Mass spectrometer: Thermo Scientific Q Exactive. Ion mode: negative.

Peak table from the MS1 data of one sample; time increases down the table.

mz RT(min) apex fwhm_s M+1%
243.082 12.50 1.7e5 27 -
393.142 12.50 1.6e5 17 -
219.010 12.50 1.5e5 11 -
222.944 12.50 1.2e5 8 -
93.034 12.50 1.1e5 82 -
247.948 12.50 1.0e5 21 -
378.912 12.50 9.2e4 8 -
248.198 12.50 8.5e4 13 -
284.267 12.50 5.4e4 16 -
127.076 12.50 4.9e4 37 -
196.025 12.50 4.6e4 9 -
139.043 12.50 4.4e4 19 -
117.075 12.52 3.7e5 30 8
137.027 12.52 1.4e5 25 -
262.123 12.52 1.3e5 11 -
322.144 12.52 1.2e5 10 -
106.041 12.52 8.3e4 6 -
305.023 12.52 7.7e4 30 -
122.024 12.52 5.4e4 14 -
183.005 12.52 5.3e4 77 -
96.009 12.52 5.1e4 89 -
262.069 12.52 4.8e4 39 -
128.004 12.52 4.4e4 24 -
151.062 12.52 4.3e4 14 -
120.987 12.52 4.0e4 27 -
244.113 12.54 4.1e5 27 -
298.099 12.54 1.2e5 9 -
158.939 12.54 9.4e4 20 -
137.024 12.54 8.4e4 143 -
331.096 12.54 7.0e4 14 -
213.186 12.54 5.7e4 51 -
250.145 12.54 4.3e4 38 -
197.040 12.57 1.9e5 23 -
132.868 12.57 1.3e5 26 -
289.050 12.57 1.2e5 14 -
256.236 12.57 6.7e4 52 -
74.015 12.59 1.0e5 26 -
168.041 12.59 9.7e4 20 -
145.030 12.59 9.3e4 25 -
346.116 12.59 7.2e4 11 -
392.140 12.59 6.9e4 10 -
196.073 12.59 6.9e4 152 -
134.866 12.59 6.6e4 21 -
377.130 12.59 6.4e4 10 -
475.133 12.59 6.0e4 11 -
211.000 12.59 4.6e4 25 -
221.104 12.59 4.3e4 30 -
119.009 12.59 4.2e4 20 -
245.043 12.62 2.0e5 9 -
135.971 12.62 1.8e5 89 -
147.039 12.62 4.6e4 66 -
158.126 12.62 4.6e4 42 -
101.061 12.64 2.8e5 195 -
135.045 12.64 2.4e5 159 -
116.972 12.64 2.0e5 33 -
285.001 12.64 1.3e5 14 -
112.985 12.64 1.2e5 141 -
118.969 12.64 7.0e4 38 -
141.071 12.64 6.8e4 14 -
173.082 12.64 5.6e4 16 -
234.048 12.66 2.3e5 17 -
312.988 12.66 8.8e4 35 -
192.958 12.66 4.2e4 52 -
102.056 12.69 8.9e4 25 -
140.963 12.69 7.8e4 19 -
236.045 12.69 6.4e4 19 -
186.103 12.71 2.5e5 60 -
219.037 12.71 1.1e5 22 -
223.138 12.71 6.8e4 21 -
261.067 12.74 3.3e5 22 -
221.159 12.74 6.0e4 17 -
233.053 12.74 4.7e4 22 -
246.056 12.76 1.0e5 23 -
116.035 12.76 5.1e4 25 -
157.024 12.76 4.6e4 58 -
137.892 12.83 4.0e4 47 -
119.947 12.86 9.4e4 41 -
118.030 12.88 4.8e4 115 -
77.015 12.98 2.1e5 9 -
359.125 13.00 3.0e5 13 -
140.964 13.00 8.7e4 16 -
381.107 13.00 5.6e4 13 -
200.029 13.03 1.2e5 9 -
97.041 13.03 1.0e5 9 -
301.135 13.03 1.0e5 9 -
155.044 13.03 4.3e4 7 -
197.054 13.05 1.3e5 9 -
141.071 13.05 7.9e4 10 -
159.066 13.05 4.5e4 89 -
145.014 13.10 2.6e5 13 -
132.900 13.13 5.7e4 50 -
99.006 13.15 3.3e5 95 -
357.109 13.15 1.7e5 10 18
270.942 13.18 5.4e4 15 -
162.960 13.18 4.4e4 34 -
115.004 13.20 1.7e5 7 -
181.009 13.20 1.6e5 35 -
204.970 13.20 1.5e5 31 -
246.981 13.20 1.4e5 32 -
141.070 13.20 9.7e4 26 -
232.979 13.20 8.5e4 67 -
381.009 13.20 7.8e4 15 -
188.905 13.20 5.9e4 97 -
220.996 13.20 5.6e4 71 -
286.974 13.20 5.3e4 15 -
101.981 13.20 5.2e4 31 -
80.917 13.20 4.9e4 40 -
263.012 13.20 4.8e4 16 -
143.991 13.23 1.8e5 35 -
132.982 13.23 1.8e5 75 -
299.006 13.23 1.5e5 18 10
256.996 13.23 1.4e5 19 -
313.931 13.23 1.1e5 29 -
283.029 13.23 9.9e4 18 -
90.971 13.23 8.3e4 37 -
338.999 13.23 5.5e4 16 -
173.957 13.23 5.2e4 32 -
322.967 13.23 4.9e4 24 -
365.032 13.23 4.3e4 15 -
223.020 13.25 1.6e5 57 -
202.029 13.25 8.0e4 70 -
186.052 13.30 5.4e4 9 -
218.006 13.32 1.8e5 59 -
234.976 13.32 1.1e5 78 -
282.057 13.32 1.0e5 26 -
140.963 13.32 9.1e4 25 -
358.043 13.32 6.8e4 24 -
74.988 13.32 4.9e4 46 -
342.066 13.32 4.7e4 24 -
298.022 13.32 4.5e4 24 -
252.978 13.32 4.2e4 40 -
262.028 13.32 4.1e4 10 -
130.040 13.32 4.0e4 92 -
145.050 13.35 2.7e5 23 -
77.015 13.35 2.5e5 22 -
134.047 13.35 1.6e5 172 -
208.934 13.35 1.3e5 75 -
88.040 13.35 1.2e5 13 -
222.036 13.35 1.2e5 27 -
178.006 13.35 7.9e4 20 -
356.171 13.35 6.5e4 39 -
122.025 13.35 5.5e4 50 -
293.028 13.35 5.4e4 30 -
127.001 13.35 4.4e4 80 -
363.076 13.35 4.0e4 21 -
176.009 13.37 1.9e5 23 -
216.019 13.37 1.4e5 26 -
158.043 13.37 1.3e5 26 -
275.056 13.37 1.1e5 21 -
174.008 13.37 8.2e4 26 -
145.062 13.37 7.4e4 25 -
422.113 13.37 5.8e4 19 -
417.080 13.37 5.7e4 23 -
476.117 13.37 5.5e4 20 -
303.055 13.37 4.2e4 21 -
317.049 13.37 3.9e4 17 -
127.897 13.40 3.2e5 50 -
400.131 13.40 1.8e5 16 15
281.073 13.40 1.7e5 21 -
335.077 13.40 1.0e5 20 -
317.129 13.40 8.3e4 19 -
535.154 13.40 4.9e4 14 -
287.104 13.40 4.4e4 7 -
344.069 13.40 4.0e4 16 -
294.013 13.42 1.3e5 21 -
146.908 13.42 9.2e4 95 -
394.114 13.42 7.9e4 16 -
256.086 13.42 6.7e4 24 -
275.065 13.42 4.6e4 17 -
233.992 13.42 4.5e4 20 -
541.171 13.42 4.3e4 14 -
327.086 13.42 4.0e4 29 -
303.131 13.44 1.7e5 20 -
111.020 13.44 1.3e5 146 -
237.109 13.44 1.2e5 16 -
171.066 13.44 9.7e4 34 -
319.100 13.44 7.6e4 21 -
76.012 13.44 7.2e4 143 -
302.119 13.44 6.3e4 20 -
100.040 13.44 5.4e4 21 -
300.002 13.44 4.0e4 20 -
162.068 13.47 1.8e5 10 -
285.120 13.47 1.7e5 10 -
398.123 13.47 1.2e5 27 -
161.045 13.47 4.3e4 14 -
305.079 13.49 3.5e5 13 8
249.016 13.49 2.3e5 14 -
147.946 13.49 1.9e5 73 -
385.131 13.49 1.8e5 16 -
276.040 13.49 1.8e5 26 -
350.122 13.49 1.7e5 14 -
338.004 13.49 1.5e5 14 -
246.042 13.49 1.5e5 16 -
304.052 13.49 1.3e5 21 -
376.110 13.49 1.2e5 20 -
341.094 13.49 1.1e5 23 -
217.836 13.49 9.4e4 57 -
446.119 13.49 8.0e4 11 -
349.119 13.49 7.5e4 10 -
116.035 13.49 7.5e4 31 -
260.062 13.49 7.3e4 27 -
212.835 13.49 7.1e4 23 -
441.193 13.49 7.1e4 10 -
202.033 13.49 6.5e4 29 -
380.051 13.49 5.4e4 11 -
427.164 13.49 5.4e4 9 -
214.833 13.49 5.2e4 20 -
103.957 13.49 4.8e4 75 -
137.035 13.49 4.7e4 112 -
145.070 13.49 4.3e4 136 -
215.837 13.51 1.9e5 56 -
293.016 13.51 1.3e5 23 19
316.052 13.51 8.9e4 21 -
149.944 13.51 8.7e4 70 -
221.030 13.51 8.1e4 37 -
141.071 13.51 7.0e4 34 -
369.993 13.51 6.7e4 21 -
335.062 13.51 4.9e4 20 -
327.061 13.51 4.2e4 13 -
125.097 13.51 4.0e4 119 -
425.123 13.51 4.0e4 33 -
200.041 13.54 5.6e4 24 -
94.972 13.56 1.0e5 113 -
196.994 13.59 2.6e5 69 -
122.033 13.59 2.1e5 430 -
160.025 13.59 1.8e5 9 -
182.009 13.59 1.2e5 10 -
94.030 13.59 9.2e4 11 -
332.111 13.59 6.8e4 9 -
147.030 13.59 5.2e4 24 -
237.953 13.59 4.6e4 26 -
195.088 13.61 4.3e5 7 9
247.990 13.61 1.1e5 39 -
250.981 13.61 1.0e5 37 -
214.039 13.61 1.0e5 24 -
154.947 13.63 2.4e5 71 -
334.177 13.63 2.2e5 11 18
472.207 13.63 8.6e4 20 -
156.028 13.63 6.8e4 13 -
232.924 13.63 6.5e4 53 -
199.055 13.63 5.6e4 11 -
193.035 13.63 5.0e4 11 -
232.014 13.63 4.5e4 10 -
127.051 13.66 1.8e5 13 -
103.040 13.66 1.8e5 79 -
286.102 13.66 1.8e5 10 -
230.039 13.66 1.3e5 13 -
227.065 13.66 1.2e5 10 -
210.931 13.66 6.0e4 71 -
173.957 13.66 4.3e4 33 -
77.015 13.68 2.8e5 23 -
74.045 13.68 1.5e5 13 -
287.086 13.68 7.4e4 7 -
319.027 13.68 5.7e4 10 -
309.068 13.68 5.5e4 10 -
331.145 13.68 4.6e4 10 -
271.105 13.68 4.0e4 9 -
128.035 13.70 3.6e5 13 7
102.056 13.70 2.6e5 10 -
242.098 13.70 1.9e5 18 -
159.023 13.70 9.5e4 36 -
168.028 13.70 9.4e4 11 -
100.004 13.70 6.9e4 115 -
173.986 13.73 1.5e5 21 -
155.976 13.73 1.1e5 23 -
231.023 13.73 4.7e4 7 -
305.093 13.73 4.5e4 13 -
320.047 13.75 3.1e5 39 -
217.976 13.75 2.4e5 21 -
100.933 13.75 1.5e5 21 -
85.999 13.75 1.2e5 105 -
272.086 13.75 8.5e4 11 -
156.998 13.75 6.9e4 98 -
128.045 13.75 6.5e4 120 -
273.070 13.75 4.5e4 7 -
104.001 13.78 2.0e5 13 -
462.114 13.78 1.8e5 7 22
98.025 13.78 1.1e5 153 -
267.057 13.78 5.4e4 11 -
197.567 13.78 5.1e4 6 -
245.075 13.80 4.4e5 14 8
290.119 13.80 3.5e5 13 -
415.141 13.80 9.1e4 17 -
262.024 13.80 7.9e4 13 -
113.926 13.80 7.5e4 20 -
131.071 13.80 7.2e4 149 -
253.042 13.80 4.7e4 13 -
216.033 13.80 4.1e4 14 -
237.953 13.82 3.9e5 16 13
186.038 13.82 3.7e5 14 -
316.116 13.82 2.2e5 7 -
203.960 13.82 1.7e5 13 -
285.001 13.82 1.7e5 18 -
458.192 13.82 1.4e5 10 -
116.969 13.82 1.1e5 11 -
141.960 13.82 8.5e4 13 -
389.126 13.82 7.3e4 17 -
140.964 13.82 7.2e4 38 -
242.080 13.82 7.1e4 6 -
174.934 13.82 6.3e4 14 -
134.945 13.82 5.7e4 11 -
231.060 13.85 4.1e5 11 7
159.970 13.85 2.3e5 13 -
202.003 13.85 7.2e4 17 -
279.000 13.85 7.0e4 39 -
161.994 13.85 6.3e4 13 -
105.032 13.85 5.1e4 14 -
117.919 13.85 4.6e4 17 -
77.015 13.87 2.8e5 11 -
104.069 13.87 2.3e5 16 -
196.904 13.87 1.7e5 17 -
234.958 13.87 1.3e5 16 -
214.048 13.87 1.2e5 7 -
194.820 13.87 9.4e4 17 -
144.028 13.87 8.4e4 13 -
208.020 13.87 7.1e4 13 -
355.978 13.87 5.4e4 27 -
243.953 13.87 5.1e4 10 -
201.906 13.87 4.4e4 14 -
314.930 13.89 3.7e5 16 16
116.921 13.89 1.6e5 20 -
284.919 13.89 1.0e5 16 -
356.977 13.89 7.7e4 14 -
471.085 13.89 7.0e4 9 -
97.931 13.89 6.6e4 20 -
268.041 13.89 5.8e4 11 -
159.993 13.89 4.8e4 10 -
273.883 13.92 3.1e5 11 -
92.975 13.92 3.0e5 112 -
196.902 13.92 2.8e5 17 -
223.984 13.92 1.9e5 6 -
270.925 13.94 4.5e5 4 -
218.942 13.94 2.7e5 17 -
112.937 13.94 8.3e4 13 -
358.841 13.94 6.7e4 11 -
75.029 13.94 5.0e4 65 -
88.988 13.96 3.1e5 14 -
137.892 13.96 3.0e5 17 -
336.859 13.96 2.9e5 11 -
79.957 13.96 2.6e5 6 -
178.963 13.96 1.9e5 13 -
318.149 13.96 5.1e4 13 -
112.999 13.96 3.9e4 153 -
257.845 13.99 4.1e5 7 -
143.915 13.99 3.2e5 16 -
276.842 13.99 2.8e5 7 -
92.034 13.99 2.6e5 57 -
118.942 13.99 2.5e5 11 -
254.894 13.99 2.4e5 7 -
198.881 13.99 2.0e5 8 -
176.917 13.99 1.9e5 7 -
330.842 13.99 1.9e5 8 -
292.895 13.99 1.6e5 7 -
175.937 13.99 1.4e5 8 -
198.883 13.99 1.4e5 8 -
180.883 13.99 1.3e5 7 -
218.905 13.99 1.3e5 11 -
261.838 13.99 1.3e5 7 -
236.883 13.99 1.1e5 6 -
254.949 13.99 1.1e5 8 -
274.863 13.99 9.9e4 8 -
156.927 13.99 8.5e4 8 -
178.950 13.99 8.5e4 8 -
171.910 13.99 8.2e4 13 -
98.987 13.99 7.8e4 7 -
198.919 13.99 7.1e4 6 -
177.888 13.99 6.7e4 7 -
434.826 13.99 6.6e4 8 -
176.933 13.99 6.2e4 8 -
412.844 13.99 6.0e4 7 -
470.896 13.99 5.8e4 8 -
176.934 13.99 5.1e4 7 -
316.872 13.99 5.0e4 6 -
144.915 13.99 4.6e4 13 -
409.001 13.99 4.3e4 8 -
314.877 14.01 3.0e5 8 -
116.888 14.01 1.5e5 21 -
134.845 14.01 1.1e5 17 -
492.879 14.01 7.1e4 8 -
98.924 14.01 6.7e4 4 -
314.865 14.01 5.6e4 6 -
450.791 14.01 5.1e4 8 -
528.949 14.01 4.5e4 8 -
180.890 14.01 4.5e4 7 -
77.015 14.03 2.7e5 26 -
116.043 14.03 5.9e4 142 -
270.925 14.06 4.1e5 6 -
451.116 14.06 2.7e5 7 -
320.827 14.06 2.6e5 6 -
317.828 14.06 1.7e5 6 -
314.829 14.06 1.5e5 6 -
318.827 14.06 1.5e5 6 -
292.837 14.06 1.5e5 6 -
238.891 14.06 1.2e5 13 -
322.829 14.06 8.4e4 4 -
316.827 14.06 7.9e4 6 -
312.972 14.06 7.8e4 10 -
227.830 14.06 7.6e4 11 -
159.893 14.06 7.3e4 6 -
194.820 14.06 5.9e4 7 -
